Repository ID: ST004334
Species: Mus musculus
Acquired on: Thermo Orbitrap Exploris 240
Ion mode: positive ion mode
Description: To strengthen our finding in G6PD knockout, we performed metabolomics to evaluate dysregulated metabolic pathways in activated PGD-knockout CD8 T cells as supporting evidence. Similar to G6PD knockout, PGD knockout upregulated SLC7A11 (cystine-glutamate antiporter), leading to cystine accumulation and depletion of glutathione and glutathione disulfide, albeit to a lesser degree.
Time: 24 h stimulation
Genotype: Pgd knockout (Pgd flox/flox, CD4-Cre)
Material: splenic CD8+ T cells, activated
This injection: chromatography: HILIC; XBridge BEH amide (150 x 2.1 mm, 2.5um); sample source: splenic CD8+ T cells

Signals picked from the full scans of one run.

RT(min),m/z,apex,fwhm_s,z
6.79,191.073,6.4e4,14,-
6.79,734.571,3.6e4,6,-
6.81,189.058,4.9e5,12,1
6.81,218.092,1.4e5,9,1
6.81,165.021,9.0e4,12,-
6.81,224.095,8.0e4,11,-
6.81,904.591,5.2e4,4,-
6.81,836.545,4.1e4,8,1
6.83,309.127,8.8e4,9,1
6.83,532.106,3.4e4,6,-
6.85,307.111,4.2e5,5,1
6.85,544.340,3.5e5,5,1
6.85,686.232,2.1e5,4,1
6.85,480.345,1.9e5,5,1
6.85,550.387,1.6e5,4,-
6.85,546.356,1.6e5,5,-
6.85,570.356,1.5e5,5,-
6.85,572.372,1.4e5,4,-
6.85,438.298,1.1e5,4,-
6.85,703.576,9.3e4,5,1
6.85,202.216,8.7e4,4,-
6.85,538.164,8.1e4,4,-
6.85,466.329,6.6e4,4,-
6.85,282.099,5.7e4,9,-
6.85,977.324,5.5e4,5,1
6.85,211.107,4.3e4,4,-
6.85,715.097,3.8e4,22,-
6.85,526.555,3.7e4,18,-
6.87,450.322,6.0e5,4,1
6.87,482.324,6.0e5,4,1
6.87,312.362,4.8e5,4,1
6.87,510.356,4.5e5,4,1
6.87,454.293,4.4e5,4,1
6.87,133.086,4.0e5,5,-
6.87,162.058,3.5e5,6,-
6.87,284.331,3.3e5,4,-
6.87,494.325,2.9e5,4,-
6.87,343.295,2.5e5,4,-
6.87,393.240,2.3e5,6,1
6.87,482.361,2.2e5,4,-
